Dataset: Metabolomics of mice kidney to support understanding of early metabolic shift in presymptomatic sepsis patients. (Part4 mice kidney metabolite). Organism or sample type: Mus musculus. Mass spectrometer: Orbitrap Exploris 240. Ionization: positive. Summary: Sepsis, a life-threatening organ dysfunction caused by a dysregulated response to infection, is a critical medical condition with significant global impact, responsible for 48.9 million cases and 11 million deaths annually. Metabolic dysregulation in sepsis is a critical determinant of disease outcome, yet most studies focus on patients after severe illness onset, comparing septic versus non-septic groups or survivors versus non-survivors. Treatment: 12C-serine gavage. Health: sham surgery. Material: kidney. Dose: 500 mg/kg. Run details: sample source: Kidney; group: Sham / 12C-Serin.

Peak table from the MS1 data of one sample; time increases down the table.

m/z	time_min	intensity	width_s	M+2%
117.959	3.53	1.4e6	8	-
201.087	3.53	1.8e5	5	-
72.081	3.54	1.8e5	7	-
175.108	3.55	4.6e5	5	-
259.165	3.56	3.5e5	6	3
107.070	3.56	1.9e5	7	-
89.964	3.58	8.0e5	3	-
117.959	3.59	1.4e6	9	-
221.113	3.60	3.2e5	5	-
264.873	3.60	2.7e5	81	-
263.889	3.60	2.3e5	82	-
80.049	3.69	4.4e5	40	-
117.959	3.71	1.4e6	7	-
89.964	3.71	8.0e5	11	-
80.049	3.75	4.5e5	7	-
246.145	3.76	9.1e5	6	-
87.044	3.78	4.0e5	4	-
86.096	3.79	1.8e6	2	-
73.969	3.79	2.8e5	61	-
116.107	3.81	4.5e5	3	-
87.100	3.81	4.5e5	6	-
73.969	3.83	2.7e5	13	-
116.107	3.84	7.0e5	4	-
232.027	3.84	3.8e5	6	11
69.070	3.84	3.2e5	5	-
247.140	3.85	4.0e5	6	-
84.044	3.89	2.5e5	13	-
117.959	3.91	1.4e6	4	-
80.049	3.92	4.5e5	15	-
89.964	3.94	7.8e5	7	-
232.129	3.95	1.9e5	6	-
96.159	3.97	1.4e6	2	-
290.182	3.97	1.8e5	4	-
242.089	4.02	5.7e5	5	8
97.162	4.02	4.7e5	5	-
303.119	4.02	3.7e5	6	-
73.969	4.02	2.8e5	8	-
477.391	4.02	2.1e5	3	-
189.123	4.03	8.9e5	4	-
191.103	4.03	2.6e5	5	-
95.153	4.04	1.3e6	3	3
140.152	4.06	2.8e5	6	-
260.172	4.07	1.1e6	6	-
89.964	4.09	6.7e5	8	-
150.055	4.10	1.9e6	7	-
168.065	4.10	1.7e6	7	-
80.049	4.10	4.6e5	3	-
118.086	4.12	1.1e6	75	-
69.045	4.12	5.5e5	108	3
162.956	4.15	2.0e5	114	-
384.188	4.15	1.8e5	5	-
73.969	4.16	3.1e5	39	-
345.225	4.17	3.3e5	5	-
133.105	4.19	1.9e6	5	-
232.027	4.19	1.2e6	6	8
448.210	4.19	6.6e5	4	-
447.203	4.19	5.9e5	5	-
578.298	4.19	3.4e5	5	-
763.311	4.19	3.3e5	5	19
363.121	4.19	3.2e5	5	-
502.130	4.19	2.6e5	5	-
474.666	4.19	1.8e5	3	-
317.116	4.20	6.1e5	5	18
154.084	4.20	2.2e5	5	-
221.095	4.21	4.1e5	5	-
260.161	4.21	2.0e5	4	-
117.959	4.22	1.3e6	3	-
237.090	4.22	2.1e5	4	-
367.144	4.23	1.0e6	3	-
143.081	4.23	2.5e5	3	-
219.134	4.25	1.6e6	4	-
268.141	4.25	1.1e6	4	-
74.096	4.25	3.6e5	14	-
84.044	4.25	2.6e5	10	-
355.173	4.26	2.0e5	3	-
138.043	4.27	1.3e6	4	-
175.002	4.27	9.4e5	5	6
90.055	4.27	5.1e5	4	-
236.971	4.27	5.1e5	4	-
373.009	4.27	3.4e5	3	-
104.107	4.27	2.5e5	71	-
132.065	4.27	2.2e5	5	-
254.150	4.27	2.0e5	3	-
208.640	4.29	4.2e5	3	-
232.129	4.30	1.1e6	3	-
74.096	4.30	3.5e5	3	-
335.006	4.32	5.3e5	4	-
337.005	4.32	2.4e5	4	-
118.086	4.33	1.0e6	30	-
181.026	4.33	2.2e5	3	-
310.151	4.34	3.3e5	4	-
88.076	4.34	2.4e5	10	-
354.115	4.36	1.8e5	4	-
345.250	4.36	1.8e5	3	-
139.050	4.37	3.5e5	4	-
121.040	4.37	1.8e5	4	-
262.129	4.38	1.3e6	3	-
206.048	4.38	7.6e5	4	-
152.107	4.38	4.7e5	7	-
146.118	4.38	4.0e5	9	-
200.128	4.38	2.5e5	3	-
244.159	4.38	2.3e5	3	-
264.101	4.39	1.7e6	3	5
226.082	4.39	1.6e6	3	-
246.145	4.39	1.1e6	3	-
403.230	4.39	1.1e6	3	-
189.073	4.39	8.2e5	8	-
112.051	4.39	5.4e5	3	-
167.091	4.39	5.2e5	8	-
228.134	4.39	3.9e5	3	-
317.219	4.39	3.5e5	3	-
229.118	4.39	3.2e5	3	-
318.120	4.40	1.1e6	3	-
123.044	4.40	1.1e6	3	-
147.044	4.40	8.4e5	3	-
217.118	4.40	5.5e5	4	-
282.006	4.40	5.4e5	3	-
119.049	4.40	5.1e5	3	-
204.063	4.40	4.4e5	3	-
231.134	4.40	4.2e5	3	-
269.113	4.40	2.8e5	3	-
247.075	4.40	2.7e5	3	-
286.083	4.40	2.2e5	3	-
134.027	4.40	2.2e5	3	-
227.103	4.40	1.8e5	9	-
201.123	4.40	1.8e5	3	-
252.151	4.41	3.4e5	2	-
319.161	4.41	3.1e5	3	-
205.118	4.43	5.9e5	3	-
187.108	4.43	3.7e5	3	-
289.151	4.43	3.2e5	3	-
387.217	4.43	2.7e5	3	-
372.213	4.43	2.0e5	2	-
388.255	4.43	1.8e5	3	-
230.125	4.44	4.7e5	2	-
207.080	4.44	4.5e5	3	-
279.677	4.44	2.4e5	3	-
158.154	4.45	1.8e6	3	-
233.113	4.45	4.0e5	3	-
258.181	4.45	3.5e5	3	-
239.248	4.45	2.8e5	2	-
221.095	4.46	1.4e6	3	-
202.119	4.46	6.6e5	5	-
104.053	4.46	3.5e5	4	-
328.169	4.46	2.5e5	3	-
310.176	4.47	1.4e6	3	-
258.108	4.47	7.4e5	3	-
508.796	4.47	6.9e5	3	-
126.066	4.47	5.8e5	3	-
290.182	4.47	3.3e5	3	-
204.087	4.47	2.9e5	3	-
260.149	4.47	2.1e5	2	-
236.113	4.47	1.9e5	3	-
388.256	4.48	2.7e5	4	-
301.151	4.50	6.3e5	3	-
304.150	4.50	5.5e5	3	-
356.193	4.50	3.6e5	4	-
260.197	4.50	2.9e5	4	-
318.177	4.50	2.9e5	4	-
74.060	4.50	2.5e5	50	-
336.711	4.50	2.4e5	3	-
420.198	4.51	3.3e5	2	-
279.101	4.51	2.6e5	3	-
295.129	4.51	2.1e5	3	-
331.234	4.51	2.0e5	3	-
306.155	4.52	1.2e6	3	-
275.160	4.52	2.4e5	3	-
289.150	4.52	2.4e5	3	-
249.108	4.52	2.3e5	3	-
261.144	4.53	1.2e6	3	-
326.182	4.53	6.8e5	3	-
425.033	4.53	2.0e5	3	-
213.123	4.54	1.7e6	18	-
431.261	4.54	1.7e6	3	-
276.101	4.54	1.1e6	4	4
204.134	4.54	3.0e5	3	-
389.240	4.54	2.6e5	2	-
245.149	4.54	1.9e5	3	-
247.129	4.55	1.4e6	3	-
187.108	4.55	1.0e6	3	-
384.551	4.55	8.1e5	2	-
175.023	4.55	6.0e5	3	-
154.025	4.55	3.1e5	3	-
252.965	4.55	3.0e5	3	-
340.198	4.55	1.9e5	2	-
345.177	4.57	3.9e5	3	-
383.229	4.59	1.6e6	3	-
104.071	4.59	1.4e6	3	-
381.230	4.59	1.4e6	3	-
254.489	4.59	6.1e5	3	-
229.118	4.59	6.1e5	3	-
262.140	4.59	4.3e5	5	-
310.140	4.59	3.7e5	3	-
197.090	4.59	3.3e5	3	-
266.139	4.59	2.2e5	3	-
301.151	4.59	2.0e5	3	-
344.147	4.60	1.0e6	3	-
86.096	4.60	5.5e5	10	-
283.129	4.60	4.1e5	3	-
255.133	4.60	2.1e5	3	-
